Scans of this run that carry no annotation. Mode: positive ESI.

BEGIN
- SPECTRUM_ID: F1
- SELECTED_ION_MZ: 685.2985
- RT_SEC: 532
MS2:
[135.984, 191]
[136.951, 229]
[184.879, 196]
[185.123, 215]
[188.077, 196]
[225.168, 196]
[229.124, 205]
[231.086, 191]
[297.151, 201]
[302.187, 233]
[303.195, 205]
[317.173, 224]
[341.015, 196]
[346.042, 191]
[349.303, 205]
[362.728, 191]
[371.175, 191]
[376.206, 201]
[391.282, 196]
[424.851, 201]
[433.333, 201]
[619.092, 257]
[620.085, 219]
[657.332, 219]
[681.462, 280]
[682.467, 616]
[683.263, 205]
[683.426, 999]
END

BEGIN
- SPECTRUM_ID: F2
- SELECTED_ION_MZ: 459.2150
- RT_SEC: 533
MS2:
[135.111, 599]
[147.119, 830]
[157.098, 661]
[165.024, 737]
[175.010, 845]
[188.045, 645]
[209.009, 630]
[211.152, 722]
[213.169, 615]
[217.167, 799]
[241.219, 615]
[242.132, 692]
[255.091, 661]
[263.192, 645]
[282.188, 661]
[285.056, 876]
[295.205, 891]
[301.213, 615]
[311.210, 937]
[332.156, 707]
[371.701, 830]
[373.233, 753]
[418.217, 630]
[441.198, 722]
[451.227, 661]
[456.721, 830]
[457.210, 799]
[457.294, 999]
END

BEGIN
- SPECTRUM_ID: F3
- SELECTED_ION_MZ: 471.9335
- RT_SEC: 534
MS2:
[121.061, 27]
[133.099, 28]
[174.060, 29]
[177.169, 30]
[187.060, 28]
[191.110, 30]
[226.158, 32]
[226.963, 28]
[229.148, 27]
[233.856, 26]
[235.097, 33]
[260.188, 26]
[324.142, 27]
[342.254, 32]
[346.127, 26]
[374.194, 32]
[383.185, 55]
[402.261, 31]
[407.265, 28]
[413.311, 26]
[425.199, 26]
[442.328, 34]
[452.042, 83]
[453.039, 72]
[460.303, 26]
[469.287, 38]
[470.028, 999]
[470.278, 37]
END

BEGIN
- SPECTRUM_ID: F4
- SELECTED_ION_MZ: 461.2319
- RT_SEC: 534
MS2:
[147.109, 190]
[151.037, 175]
[159.117, 209]
[168.090, 163]
[173.132, 175]
[175.012, 156]
[175.114, 167]
[185.131, 160]
[188.061, 160]
[188.148, 209]
[191.143, 179]
[202.130, 152]
[237.160, 190]
[259.168, 152]
[296.205, 163]
[306.690, 186]
[331.220, 152]
[347.245, 156]
[355.229, 217]
[375.242, 190]
[391.266, 167]
[400.244, 194]
[419.336, 156]
[427.319, 171]
[443.308, 201]
[445.281, 156]
[448.042, 179]
[459.307, 999]
END

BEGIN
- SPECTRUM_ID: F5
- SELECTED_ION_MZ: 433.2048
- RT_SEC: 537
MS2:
[137.096, 236]
[145.914, 220]
[149.023, 232]
[167.142, 176]
[177.108, 176]
[180.932, 212]
[197.126, 192]
[221.147, 176]
[222.089, 264]
[226.948, 999]
[226.982, 184]
[231.204, 196]
[236.132, 176]
[244.206, 184]
[279.194, 180]
[291.139, 176]
[296.216, 208]
[335.231, 180]
[343.110, 216]
[344.297, 208]
[349.270, 608]
[350.269, 352]
[386.265, 196]
[391.209, 188]
[392.295, 180]
[430.285, 200]
[431.264, 196]
[431.316, 488]
END

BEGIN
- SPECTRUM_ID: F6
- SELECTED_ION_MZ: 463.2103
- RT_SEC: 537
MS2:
[159.112, 494]
[162.093, 472]
[170.990, 538]
[189.091, 461]
[196.141, 549]
[202.094, 505]
[207.097, 516]
[208.132, 582]
[209.118, 505]
[213.163, 483]
[216.148, 505]
[217.120, 516]
[220.124, 472]
[221.111, 669]
[263.131, 812]
[297.066, 527]
[345.081, 505]
[347.228, 571]
[348.683, 494]
[363.222, 505]
[364.227, 472]
[384.250, 472]
[419.325, 999]
[450.049, 703]
[460.313, 560]
[461.239, 483]
[461.274, 812]
[461.312, 801]
END

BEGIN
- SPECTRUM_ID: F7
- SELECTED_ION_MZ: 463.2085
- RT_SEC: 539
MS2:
[119.084, 675]
[145.103, 753]
[167.034, 584]
[184.128, 662]
[189.083, 701]
[221.110, 856]
[242.280, 688]
[243.098, 584]
[263.143, 804]
[270.321, 766]
[294.038, 818]
[297.979, 597]
[306.258, 610]
[319.182, 584]
[327.227, 584]
[333.175, 636]
[382.185, 766]
[383.236, 610]
[388.336, 727]
[395.212, 701]
[419.318, 999]
[419.389, 597]
[423.293, 727]
[424.014, 727]
[443.356, 856]
[449.052, 584]
[458.905, 597]
[461.166, 999]
END

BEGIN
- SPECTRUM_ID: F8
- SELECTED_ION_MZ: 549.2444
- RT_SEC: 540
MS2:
[139.147, 84]
[147.080, 84]
[176.127, 84]
[191.110, 85]
[213.126, 123]
[230.125, 278]
[243.170, 106]
[259.130, 94]
[271.127, 225]
[272.131, 110]
[305.312, 154]
[341.203, 143]
[342.210, 98]
[359.216, 999]
[360.222, 260]
[366.860, 82]
[379.238, 87]
[419.245, 99]
[419.279, 89]
[437.261, 117]
[460.257, 119]
[461.266, 429]
[462.268, 217]
[472.025, 82]
[506.324, 84]
[529.370, 95]
[531.340, 91]
[547.341, 99]
END

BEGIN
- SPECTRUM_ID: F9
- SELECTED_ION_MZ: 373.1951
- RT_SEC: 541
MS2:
[141.111, 462]
[149.092, 518]
[162.101, 518]
[163.148, 453]
[165.976, 405]
[186.797, 481]
[187.110, 613]
[189.167, 594]
[209.132, 528]
[219.019, 405]
[238.907, 405]
[248.000, 377]
[256.240, 377]
[260.205, 490]
[261.143, 434]
[262.911, 462]
[294.278, 405]
[311.234, 783]
[316.214, 641]
[317.174, 405]
[327.220, 604]
[331.264, 999]
[335.256, 424]
[340.175, 905]
[354.136, 434]
[371.214, 405]
[371.263, 726]
[373.191, 415]
END

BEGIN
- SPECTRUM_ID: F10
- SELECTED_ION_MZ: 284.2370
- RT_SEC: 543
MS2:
[111.078, 431]
[119.086, 484]
[125.095, 463]
[135.116, 820]
[139.108, 652]
[149.133, 505]
[153.127, 421]
[157.125, 452]
[159.072, 452]
[159.121, 536]
[167.138, 484]
[168.144, 431]
[168.183, 463]
[175.146, 463]
[177.166, 505]
[181.156, 431]
[185.147, 442]
[221.082, 431]
[227.173, 515]
[236.067, 431]
[247.241, 799]
[248.247, 663]
[249.242, 442]
[265.181, 536]
[265.247, 841]
[265.278, 705]
[266.270, 999]
[280.949, 494]
END

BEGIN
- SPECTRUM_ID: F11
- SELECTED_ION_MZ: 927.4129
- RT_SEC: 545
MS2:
[95.049, 455]
[129.986, 512]
[132.052, 463]
[147.070, 455]
[161.052, 471]
[161.141, 512]
[162.065, 439]
[165.090, 674]
[187.147, 495]
[189.124, 439]
[191.102, 894]
[200.149, 447]
[219.142, 414]
[229.118, 999]
[230.122, 414]
[256.176, 422]
[257.154, 650]
[327.229, 585]
[329.164, 812]
[341.179, 536]
[366.974, 439]
[395.182, 682]
[407.217, 422]
[411.200, 495]
[423.257, 569]
[487.285, 479]
[561.396, 601]
[577.317, 430]
END

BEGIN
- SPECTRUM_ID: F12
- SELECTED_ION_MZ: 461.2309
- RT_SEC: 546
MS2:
[119.086, 363]
[124.992, 398]
[135.039, 335]
[147.073, 328]
[162.907, 328]
[167.140, 377]
[202.128, 335]
[213.131, 670]
[223.061, 999]
[224.067, 433]
[227.101, 377]
[308.152, 377]
[372.242, 419]
[375.245, 657]
[393.210, 559]
[398.217, 363]
[401.364, 328]
[411.259, 335]
[429.086, 747]
[443.313, 852]
[444.308, 971]
[445.333, 482]
[455.323, 335]
[457.267, 629]
[457.298, 510]
[458.705, 370]
[459.306, 761]
[461.232, 342]
END

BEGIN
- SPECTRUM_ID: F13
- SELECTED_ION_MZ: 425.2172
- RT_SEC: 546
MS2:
[105.066, 343]
[109.066, 404]
[135.118, 381]
[136.084, 320]
[161.134, 427]
[173.132, 336]
[177.124, 457]
[201.116, 389]
[235.130, 358]
[239.082, 427]
[253.191, 412]
[274.176, 366]
[289.217, 351]
[294.086, 381]
[295.190, 374]
[302.253, 480]
[305.246, 397]
[308.851, 374]
[311.297, 404]
[348.293, 389]
[405.232, 381]
[405.276, 374]
[410.416, 427]
[421.912, 351]
[422.331, 999]
[423.212, 564]
[423.295, 389]
[423.333, 541]
END

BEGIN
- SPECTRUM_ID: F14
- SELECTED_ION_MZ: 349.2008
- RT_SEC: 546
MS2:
[107.080, 114]
[109.106, 143]
[125.130, 117]
[137.098, 100]
[147.116, 188]
[149.094, 131]
[151.113, 138]
[153.125, 235]
[158.964, 109]
[165.124, 197]
[191.115, 109]
[196.936, 131]
[207.173, 345]
[221.153, 107]
[223.155, 126]
[235.240, 112]
[236.162, 109]
[259.204, 112]
[276.891, 133]
[277.250, 171]
[278.188, 121]
[297.193, 119]
[301.211, 167]
[305.244, 999]
[306.250, 409]
[329.254, 124]
[347.217, 105]
[347.250, 183]
END

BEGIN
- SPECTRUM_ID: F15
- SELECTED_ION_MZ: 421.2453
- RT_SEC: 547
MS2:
[91.055, 110]
[109.101, 90]
[132.888, 92]
[137.054, 87]
[137.077, 114]
[143.082, 119]
[154.127, 96]
[185.128, 85]
[249.233, 107]
[261.227, 92]
[263.230, 98]
[275.232, 89]
[277.206, 132]
[285.073, 90]
[333.276, 164]
[334.280, 197]
[343.276, 105]
[345.221, 117]
[347.293, 226]
[358.294, 94]
[375.287, 999]
[376.287, 332]
[380.287, 114]
[381.295, 94]
[381.357, 87]
[382.762, 89]
[393.333, 211]
[419.279, 175]
END

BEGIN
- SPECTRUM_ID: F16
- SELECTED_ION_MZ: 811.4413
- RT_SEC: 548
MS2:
[145.098, 76]
[149.063, 76]
[169.124, 87]
[171.117, 72]
[185.096, 93]
[191.116, 76]
[205.155, 109]
[242.154, 69]
[269.113, 70]
[269.995, 72]
[292.914, 72]
[310.203, 76]
[370.199, 82]
[373.269, 999]
[374.273, 249]
[375.279, 116]
[383.174, 74]
[393.246, 74]
[443.300, 110]
[451.303, 69]
[461.314, 332]
[462.319, 127]
[481.288, 69]
[525.838, 72]
[544.383, 76]
[655.559, 79]
[809.514, 106]
[809.582, 103]
END

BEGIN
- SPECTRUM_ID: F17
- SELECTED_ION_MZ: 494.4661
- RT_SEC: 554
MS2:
[157.103, 582]
[158.964, 538]
[192.160, 714]
[222.089, 538]
[225.079, 593]
[233.123, 615]
[242.279, 779]
[263.172, 669]
[270.319, 801]
[272.952, 648]
[299.261, 527]
[307.210, 538]
[320.114, 527]
[324.218, 637]
[337.150, 538]
[405.260, 571]
[415.315, 582]
[424.884, 648]
[425.269, 538]
[425.295, 582]
[435.349, 560]
[456.832, 582]
[457.122, 999]
[480.353, 637]
[491.311, 944]
[491.326, 626]
[492.278, 724]
[492.335, 889]
END

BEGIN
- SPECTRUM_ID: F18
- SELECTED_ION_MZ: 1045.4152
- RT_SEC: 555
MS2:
[160.086, 487]
[161.134, 306]
[205.080, 447]
[213.125, 331]
[218.051, 467]
[229.118, 281]
[257.148, 336]
[275.164, 301]
[327.188, 527]
[341.133, 999]
[341.210, 296]
[385.228, 442]
[393.206, 301]
[397.233, 502]
[409.194, 959]
[411.259, 331]
[425.203, 296]
[451.281, 286]
[477.248, 346]
[478.257, 321]
[510.251, 472]
[519.215, 316]
[541.359, 321]
[559.304, 311]
[577.316, 688]
[661.435, 311]
[711.438, 286]
[1043.597, 356]
END

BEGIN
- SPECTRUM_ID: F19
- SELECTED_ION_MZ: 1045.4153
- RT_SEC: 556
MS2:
[123.049, 189]
[160.052, 208]
[178.102, 195]
[181.124, 212]
[219.098, 242]
[229.117, 328]
[282.204, 208]
[286.109, 288]
[299.168, 189]
[329.171, 440]
[341.134, 966]
[342.129, 205]
[379.227, 189]
[397.223, 228]
[409.194, 999]
[423.207, 248]
[437.235, 198]
[441.186, 417]
[457.303, 192]
[463.272, 208]
[475.312, 261]
[477.222, 255]
[477.256, 242]
[493.252, 285]
[509.250, 202]
[510.247, 291]
[573.365, 251]
[578.311, 225]
END

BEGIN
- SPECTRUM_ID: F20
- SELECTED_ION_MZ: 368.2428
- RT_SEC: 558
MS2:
[95.084, 411]
[131.084, 319]
[147.111, 326]
[148.112, 255]
[156.169, 354]
[165.170, 361]
[171.112, 326]
[175.088, 269]
[181.049, 326]
[182.151, 319]
[185.155, 361]
[190.157, 347]
[193.107, 340]
[200.161, 276]
[201.038, 276]
[228.155, 333]
[242.147, 319]
[243.937, 340]
[265.239, 291]
[280.254, 595]
[281.270, 333]
[310.314, 276]
[319.015, 276]
[325.207, 588]
[326.302, 999]
[337.274, 333]
[342.192, 262]
[366.266, 347]
END

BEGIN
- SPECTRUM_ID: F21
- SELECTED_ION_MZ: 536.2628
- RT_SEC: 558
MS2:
[135.139, 319]
[147.115, 386]
[163.120, 353]
[183.114, 437]
[209.132, 328]
[241.120, 479]
[243.170, 344]
[267.079, 353]
[272.091, 336]
[288.915, 378]
[314.846, 370]
[322.347, 395]
[356.277, 395]
[375.855, 395]
[394.738, 546]
[416.289, 353]
[437.310, 344]
[448.306, 319]
[457.290, 361]
[490.329, 638]
[491.328, 647]
[496.361, 420]
[503.341, 336]
[508.349, 328]
[508.551, 353]
[519.364, 479]
[533.357, 621]
[534.357, 999]
END

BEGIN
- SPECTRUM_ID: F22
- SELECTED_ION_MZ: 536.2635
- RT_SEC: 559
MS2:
[109.099, 270]
[132.985, 283]
[133.099, 383]
[136.082, 270]
[149.099, 327]
[150.087, 327]
[159.109, 270]
[255.139, 302]
[261.126, 239]
[265.961, 289]
[273.152, 308]
[304.958, 314]
[305.208, 264]
[314.115, 276]
[347.112, 257]
[367.248, 283]
[372.937, 383]
[404.175, 308]
[431.496, 270]
[471.803, 270]
[490.324, 986]
[491.327, 999]
[492.339, 339]
[504.097, 264]
[517.371, 283]
[519.364, 540]
[534.348, 616]
[534.561, 289]
END

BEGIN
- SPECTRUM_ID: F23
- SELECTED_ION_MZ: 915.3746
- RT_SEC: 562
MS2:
[187.036, 153]
[201.049, 105]
[217.135, 105]
[221.194, 121]
[226.952, 103]
[229.114, 105]
[271.170, 136]
[271.192, 167]
[297.143, 103]
[299.014, 103]
[322.873, 103]
[399.215, 123]
[399.294, 107]
[407.278, 105]
[411.261, 121]
[427.295, 109]
[454.330, 120]
[466.536, 153]
[479.259, 136]
[491.233, 105]
[494.565, 225]
[505.342, 120]
[536.370, 160]
[537.370, 136]
[626.656, 107]
[911.544, 169]
[913.541, 999]
[913.680, 140]
END

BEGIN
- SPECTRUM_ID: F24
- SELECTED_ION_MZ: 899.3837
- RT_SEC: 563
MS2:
[143.087, 191]
[211.068, 185]
[219.099, 158]
[229.123, 244]
[362.952, 172]
[382.209, 158]
[447.252, 164]
[449.260, 183]
[449.461, 161]
[450.337, 223]
[455.261, 169]
[466.534, 180]
[477.319, 199]
[494.558, 282]
[526.426, 177]
[531.396, 158]
[535.339, 158]
[535.386, 172]
[536.372, 741]
[537.372, 228]
[538.363, 215]
[550.635, 191]
[580.377, 161]
[597.359, 234]
[878.584, 193]
[895.524, 212]
[896.532, 188]
[897.542, 999]
END

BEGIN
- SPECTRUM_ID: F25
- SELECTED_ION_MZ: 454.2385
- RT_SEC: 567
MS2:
[109.064, 347]
[121.099, 333]
[129.076, 305]
[129.986, 423]
[131.077, 347]
[137.093, 361]
[166.988, 347]
[171.015, 361]
[171.109, 361]
[175.151, 333]
[183.065, 326]
[185.094, 583]
[211.105, 340]
[249.905, 305]
[268.118, 534]
[339.196, 312]
[352.172, 402]
[356.205, 305]
[367.226, 999]
[368.226, 847]
[375.290, 319]
[381.220, 319]
[385.229, 312]
[391.262, 312]
[406.338, 312]
[411.282, 319]
[435.321, 368]
[451.339, 361]
END

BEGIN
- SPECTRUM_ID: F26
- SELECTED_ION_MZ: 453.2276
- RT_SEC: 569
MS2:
[163.117, 423]
[175.004, 449]
[216.045, 457]
[217.152, 356]
[219.204, 415]
[228.050, 415]
[230.161, 356]
[241.157, 398]
[254.141, 508]
[260.734, 389]
[273.320, 449]
[281.185, 372]
[287.228, 449]
[309.229, 389]
[327.080, 821]
[373.262, 432]
[409.233, 999]
[411.296, 576]
[413.185, 474]
[413.262, 389]
[419.760, 389]
[434.208, 482]
[439.348, 423]
[451.207, 415]
[451.245, 491]
[451.291, 449]
[451.326, 720]
[451.511, 406]
END

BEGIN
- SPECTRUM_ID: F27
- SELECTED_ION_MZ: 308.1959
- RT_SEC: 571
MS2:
[64.050, 152]
[98.055, 126]
[106.065, 152]
[108.085, 129]
[122.062, 161]
[122.095, 138]
[127.061, 126]
[152.071, 179]
[152.156, 123]
[154.086, 141]
[155.086, 132]
[161.130, 182]
[166.122, 132]
[166.158, 132]
[193.179, 135]
[219.207, 135]
[248.235, 568]
[249.241, 182]
[253.187, 147]
[264.219, 129]
[276.231, 999]
[276.742, 126]
[277.231, 226]
[280.260, 302]
[290.266, 149]
[299.898, 129]
[305.143, 149]
[306.159, 231]
END

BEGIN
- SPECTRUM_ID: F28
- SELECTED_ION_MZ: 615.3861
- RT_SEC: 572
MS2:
[201.206, 118]
[248.237, 111]
[250.247, 103]
[280.264, 339]
[281.266, 83]
[308.255, 999]
[309.257, 246]
[330.240, 87]
[348.258, 74]
[349.246, 88]
[355.273, 139]
[367.268, 71]
[374.293, 96]
[419.287, 109]
[457.447, 76]
[485.447, 94]
[495.473, 86]
[523.457, 98]
[539.483, 99]
[551.454, 347]
[552.462, 152]
[553.453, 110]
[555.481, 132]
[556.488, 100]
[583.479, 859]
[584.483, 469]
[585.485, 82]
[613.336, 70]
END

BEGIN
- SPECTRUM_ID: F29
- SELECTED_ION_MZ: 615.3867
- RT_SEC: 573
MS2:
[147.068, 119]
[225.165, 83]
[233.089, 80]
[280.260, 171]
[282.289, 82]
[301.206, 110]
[308.256, 827]
[309.259, 270]
[314.254, 118]
[330.237, 198]
[331.247, 87]
[333.064, 150]
[334.269, 92]
[343.267, 117]
[357.200, 179]
[401.284, 123]
[433.304, 85]
[523.215, 139]
[523.466, 247]
[524.458, 107]
[551.454, 248]
[552.449, 83]
[577.288, 276]
[583.102, 103]
[583.480, 999]
[584.482, 343]
[585.487, 146]
[613.338, 225]
END

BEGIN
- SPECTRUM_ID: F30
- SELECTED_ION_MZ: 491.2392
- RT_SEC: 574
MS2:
[131.087, 318]
[135.076, 325]
[210.140, 305]
[210.198, 325]
[217.091, 356]
[233.144, 293]
[254.126, 267]
[259.117, 274]
[259.159, 490]
[268.307, 407]
[270.316, 299]
[275.159, 261]
[288.921, 299]
[314.771, 312]
[331.242, 229]
[352.890, 267]
[357.137, 229]
[377.140, 255]
[393.225, 293]
[423.302, 235]
[429.329, 356]
[446.306, 414]
[447.321, 299]
[449.309, 325]
[451.316, 999]
[452.315, 382]
[488.840, 420]
[489.236, 274]
END

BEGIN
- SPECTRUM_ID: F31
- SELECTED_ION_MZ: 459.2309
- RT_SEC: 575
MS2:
[96.059, 383]
[122.093, 308]
[135.121, 413]
[136.084, 383]
[149.133, 338]
[155.149, 450]
[159.077, 353]
[163.067, 308]
[179.036, 353]
[187.148, 353]
[191.097, 315]
[195.120, 293]
[199.151, 398]
[218.154, 353]
[235.093, 330]
[256.180, 338]
[259.204, 353]
[262.137, 390]
[301.168, 420]
[333.117, 338]
[333.165, 308]
[393.213, 308]
[423.354, 315]
[429.274, 308]
[432.229, 353]
[440.362, 315]
[457.300, 360]
[457.368, 999]
END

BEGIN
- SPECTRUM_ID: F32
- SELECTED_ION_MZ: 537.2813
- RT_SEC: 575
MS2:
[127.029, 303]
[131.087, 413]
[149.109, 372]
[153.069, 317]
[161.063, 296]
[161.134, 524]
[163.072, 303]
[175.107, 324]
[187.107, 345]
[200.997, 338]
[209.921, 296]
[269.224, 310]
[271.163, 310]
[292.771, 282]
[319.182, 289]
[338.210, 352]
[367.264, 296]
[394.246, 365]
[399.286, 524]
[444.401, 310]
[471.791, 345]
[473.318, 310]
[490.327, 999]
[495.312, 289]
[519.381, 365]
[534.359, 310]
[534.409, 310]
[535.372, 572]
END

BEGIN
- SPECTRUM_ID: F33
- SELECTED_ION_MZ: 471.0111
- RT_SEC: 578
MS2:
[91.938, 104]
[116.054, 319]
[125.095, 102]
[128.143, 102]
[158.966, 128]
[172.114, 999]
[173.118, 245]
[175.148, 128]
[180.049, 100]
[191.193, 120]
[201.164, 106]
[217.161, 98]
[237.172, 120]
[270.025, 138]
[286.033, 335]
[333.237, 104]
[359.684, 100]
[365.150, 108]
[375.257, 98]
[379.823, 106]
[395.154, 112]
[422.343, 143]
[453.219, 134]
[467.537, 158]
[468.343, 118]
[468.538, 401]
[469.288, 562]
[469.351, 132]
END

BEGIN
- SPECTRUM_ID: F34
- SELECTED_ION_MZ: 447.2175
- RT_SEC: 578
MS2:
[106.063, 356]
[123.084, 321]
[145.045, 348]
[159.074, 426]
[165.057, 313]
[195.111, 348]
[197.084, 339]
[239.926, 339]
[243.937, 634]
[261.040, 365]
[293.060, 339]
[300.171, 382]
[303.157, 434]
[308.198, 348]
[347.272, 539]
[361.237, 460]
[378.336, 356]
[393.304, 339]
[399.254, 469]
[401.272, 339]
[403.276, 443]
[407.285, 365]
[409.340, 365]
[432.332, 339]
[444.266, 426]
[444.314, 469]
[445.262, 365]
[445.326, 999]
END

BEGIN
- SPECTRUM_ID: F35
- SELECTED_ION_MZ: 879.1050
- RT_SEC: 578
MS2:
[94.101, 24]
[116.051, 36]
[172.113, 82]
[173.116, 51]
[200.952, 26]
[226.951, 23]
[268.026, 31]
[286.035, 66]
[288.036, 47]
[297.138, 23]
[327.220, 23]
[359.054, 24]
[397.167, 24]
[459.320, 24]
[460.328, 33]
[466.532, 29]
[471.102, 999]
[472.105, 324]
[473.101, 648]
[474.104, 159]
[475.098, 75]
[493.281, 28]
[495.360, 28]
[513.294, 25]
[530.293, 27]
[533.903, 27]
[642.373, 24]
[876.491, 35]
END

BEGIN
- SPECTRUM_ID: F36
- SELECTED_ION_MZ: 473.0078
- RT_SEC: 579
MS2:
[116.053, 69]
[150.131, 21]
[172.115, 182]
[173.140, 20]
[174.109, 32]
[189.088, 21]
[193.154, 21]
[205.086, 21]
[210.051, 24]
[227.146, 24]
[230.152, 21]
[265.959, 27]
[268.022, 24]
[270.982, 27]
[286.035, 53]
[287.035, 21]
[288.033, 41]
[332.210, 23]
[351.288, 21]
[395.175, 32]
[397.241, 26]
[430.315, 21]
[431.314, 25]
[443.319, 41]
[453.266, 21]
[470.378, 27]
[471.103, 999]
[471.295, 80]
END

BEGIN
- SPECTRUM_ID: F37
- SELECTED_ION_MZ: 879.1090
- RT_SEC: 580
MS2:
[187.145, 54]
[189.094, 66]
[217.100, 68]
[226.954, 94]
[228.149, 64]
[247.033, 58]
[271.173, 55]
[285.190, 76]
[313.171, 80]
[362.921, 86]
[455.280, 57]
[466.524, 77]
[471.102, 999]
[472.103, 240]
[473.099, 617]
[474.102, 112]
[475.097, 152]
[491.338, 54]
[498.896, 75]
[519.378, 66]
[531.318, 66]
[638.375, 56]
[643.433, 71]
[753.432, 64]
[829.498, 61]
[863.553, 61]
[865.568, 71]
[877.532, 81]
END

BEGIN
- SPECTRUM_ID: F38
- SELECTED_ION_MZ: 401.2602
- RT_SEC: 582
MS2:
[123.084, 111]
[131.089, 111]
[147.116, 145]
[149.127, 175]
[159.118, 130]
[171.115, 120]
[173.132, 158]
[175.145, 111]
[177.128, 109]
[183.110, 152]
[188.151, 111]
[189.157, 109]
[193.194, 122]
[211.147, 276]
[229.197, 171]
[239.012, 113]
[239.181, 111]
[271.246, 122]
[303.267, 143]
[355.332, 124]
[357.319, 128]
[363.305, 126]
[365.318, 319]
[381.346, 130]
[383.330, 999]
[384.333, 458]
[399.202, 135]
[399.245, 415]
END

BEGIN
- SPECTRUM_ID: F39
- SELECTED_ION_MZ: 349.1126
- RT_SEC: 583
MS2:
[135.076, 640]
[142.125, 656]
[157.101, 812]
[183.114, 625]
[226.958, 656]
[277.266, 703]
[281.904, 609]
[282.158, 765]
[341.177, 858]
[347.124, 671]
[347.162, 999]
[347.261, 593]
END

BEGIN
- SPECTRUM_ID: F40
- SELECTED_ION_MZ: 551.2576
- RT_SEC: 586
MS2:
[109.099, 367]
[127.036, 306]
[133.081, 292]
[165.123, 340]
[167.103, 299]
[169.053, 320]
[173.155, 360]
[189.085, 340]
[190.170, 299]
[215.100, 388]
[225.156, 292]
[232.130, 326]
[234.123, 313]
[296.829, 333]
[299.316, 292]
[318.194, 285]
[343.221, 374]
[413.189, 292]
[425.305, 360]
[458.184, 313]
[473.555, 299]
[481.260, 489]
[520.342, 476]
[530.459, 313]
[534.361, 340]
[548.330, 999]
[549.333, 360]
[549.389, 992]
END

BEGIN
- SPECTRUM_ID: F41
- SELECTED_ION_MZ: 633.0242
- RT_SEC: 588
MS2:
[149.044, 237]
[223.064, 394]
[225.064, 206]
[226.046, 267]
[226.951, 230]
[267.992, 163]
[268.997, 163]
[281.051, 198]
[283.046, 206]
[286.999, 276]
[297.078, 226]
[298.081, 235]
[301.056, 308]
[355.068, 248]
[356.070, 269]
[357.068, 303]
[362.922, 301]
[371.098, 564]
[372.099, 999]
[373.098, 979]
[374.097, 224]
[375.100, 213]
[430.917, 407]
[447.116, 295]
[448.117, 194]
[449.112, 239]
[569.305, 209]
[631.421, 269]
END

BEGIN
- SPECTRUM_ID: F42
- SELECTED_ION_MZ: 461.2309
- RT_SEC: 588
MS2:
[135.120, 500]
[149.060, 554]
[151.037, 489]
[155.112, 565]
[156.112, 933]
[157.078, 434]
[199.030, 489]
[211.073, 510]
[218.115, 521]
[222.104, 554]
[226.955, 543]
[227.177, 478]
[277.259, 521]
[291.210, 500]
[329.239, 456]
[339.224, 456]
[363.251, 434]
[363.316, 445]
[367.210, 510]
[379.886, 706]
[392.331, 532]
[393.209, 966]
[413.271, 565]
[422.341, 608]
[458.297, 445]
[459.303, 999]
[459.383, 434]
[461.234, 586]
END

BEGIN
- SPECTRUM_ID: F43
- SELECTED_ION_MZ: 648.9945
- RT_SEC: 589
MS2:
[90.973, 734]
[121.099, 794]
[143.094, 530]
[169.100, 722]
[175.107, 494]
[189.154, 566]
[191.137, 590]
[217.113, 590]
[227.203, 517]
[229.121, 686]
[243.931, 482]
[259.168, 542]
[260.169, 469]
[283.198, 590]
[299.062, 578]
[306.893, 891]
[316.235, 542]
[360.904, 494]
[440.329, 517]
[505.290, 578]
[601.983, 517]
[616.444, 999]
[629.488, 614]
[629.593, 530]
[632.542, 482]
[645.433, 566]
[646.467, 517]
[647.457, 794]
END

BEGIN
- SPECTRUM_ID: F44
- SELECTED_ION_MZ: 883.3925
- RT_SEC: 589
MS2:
[181.028, 490]
[226.948, 615]
[295.128, 490]
[298.183, 567]
[326.224, 519]
[355.193, 480]
[382.208, 471]
[395.221, 528]
[397.221, 490]
[409.425, 519]
[410.307, 567]
[421.319, 548]
[430.907, 567]
[461.321, 653]
[472.113, 740]
[473.092, 893]
[495.259, 577]
[515.300, 586]
[549.277, 567]
[591.276, 740]
[597.393, 577]
[609.260, 480]
[766.471, 586]
[776.447, 557]
[815.523, 624]
[879.547, 836]
[880.543, 999]
[881.554, 913]
END

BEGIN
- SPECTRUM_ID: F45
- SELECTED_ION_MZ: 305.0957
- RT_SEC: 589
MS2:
[119.084, 999]
[150.026, 737]
[151.081, 589]
[205.049, 704]
[213.154, 573]
[216.903, 770]
[256.864, 754]
[263.124, 589]
[284.026, 589]
[285.222, 721]
[303.107, 426]
[303.140, 917]
END

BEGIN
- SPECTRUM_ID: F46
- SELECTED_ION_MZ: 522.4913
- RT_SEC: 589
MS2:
[131.085, 369]
[147.118, 411]
[149.097, 411]
[162.985, 479]
[165.124, 403]
[176.156, 445]
[184.893, 991]
[209.147, 386]
[210.120, 420]
[214.073, 445]
[237.108, 512]
[259.201, 462]
[272.173, 361]
[281.947, 378]
[286.176, 999]
[307.161, 378]
[341.089, 361]
[350.327, 378]
[385.178, 420]
[387.173, 378]
[388.850, 428]
[397.340, 453]
[407.201, 378]
[452.216, 378]
[455.310, 680]
[482.299, 437]
[509.387, 369]
[519.827, 453]
END

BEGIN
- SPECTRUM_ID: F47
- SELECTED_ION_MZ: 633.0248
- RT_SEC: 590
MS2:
[158.963, 151]
[223.061, 275]
[224.064, 197]
[225.061, 235]
[267.001, 161]
[268.998, 369]
[281.053, 190]
[283.046, 306]
[298.081, 180]
[299.076, 358]
[301.050, 135]
[301.149, 166]
[355.069, 412]
[356.068, 339]
[357.069, 209]
[361.025, 151]
[362.927, 343]
[371.099, 561]
[372.100, 999]
[373.098, 883]
[374.097, 566]
[375.093, 187]
[430.913, 310]
[445.126, 142]
[446.121, 204]
[447.112, 208]
[448.112, 154]
[594.147, 161]
END

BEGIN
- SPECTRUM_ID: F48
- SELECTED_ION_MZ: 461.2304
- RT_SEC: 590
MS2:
[123.115, 422]
[155.072, 544]
[163.100, 533]
[189.088, 422]
[201.161, 455]
[203.110, 433]
[204.092, 544]
[211.038, 577]
[221.117, 433]
[241.117, 588]
[243.173, 533]
[248.175, 455]
[259.159, 522]
[261.123, 477]
[262.066, 455]
[271.143, 577]
[291.186, 577]
[341.243, 500]
[374.251, 455]
[391.345, 466]
[393.126, 466]
[393.208, 533]
[402.057, 433]
[419.336, 455]
[425.244, 422]
[447.404, 488]
[458.135, 422]
[459.322, 999]
END

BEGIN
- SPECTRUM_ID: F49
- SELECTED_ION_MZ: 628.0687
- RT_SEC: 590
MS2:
[147.063, 73]
[207.031, 253]
[208.034, 78]
[223.062, 452]
[224.062, 212]
[266.995, 278]
[268.002, 97]
[281.050, 330]
[282.050, 75]
[285.005, 336]
[286.006, 86]
[297.080, 218]
[299.061, 216]
[300.061, 163]
[341.015, 101]
[342.016, 82]
[355.069, 384]
[356.066, 197]
[359.023, 154]
[371.099, 999]
[372.099, 539]
[373.098, 420]
[374.101, 152]
[429.080, 109]
[430.092, 82]
[445.117, 348]
[446.121, 215]
[447.119, 127]
END

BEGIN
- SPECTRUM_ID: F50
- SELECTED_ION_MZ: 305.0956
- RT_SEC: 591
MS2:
[95.082, 333]
[108.089, 437]
[109.101, 288]
[119.082, 318]
[123.110, 296]
[152.115, 333]
[163.145, 318]
[177.119, 266]
[181.030, 274]
[189.156, 326]
[203.104, 266]
[205.054, 259]
[205.134, 281]
[229.151, 266]
[243.213, 311]
[245.187, 296]
[247.089, 296]
[257.145, 296]
[263.895, 311]
[272.252, 392]
[279.210, 326]
[285.190, 326]
[303.103, 999]
[303.137, 547]
[303.185, 422]
[303.227, 488]
[303.257, 266]
END

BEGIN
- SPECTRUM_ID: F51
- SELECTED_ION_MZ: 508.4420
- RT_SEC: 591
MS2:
[155.069, 731]
[165.096, 682]
[182.116, 572]
[188.959, 621]
[189.102, 597]
[193.079, 572]
[201.121, 609]
[229.157, 560]
[243.086, 609]
[244.084, 658]
[244.154, 609]
[247.134, 755]
[250.872, 621]
[276.163, 621]
[306.899, 645]
[310.220, 585]
[325.279, 706]
[329.228, 621]
[373.268, 804]
[375.693, 670]
[465.286, 572]
[471.122, 585]
[476.812, 585]
[492.556, 731]
[499.349, 694]
[505.290, 999]
[505.372, 901]
[505.535, 938]
END

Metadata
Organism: Cyanobacteria
Instrument: maXis
Preparation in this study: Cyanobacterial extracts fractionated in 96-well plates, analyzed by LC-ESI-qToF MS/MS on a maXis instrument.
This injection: method: LC-ESI-qToF MS/MS, maXis
Project: Cyanobacteria
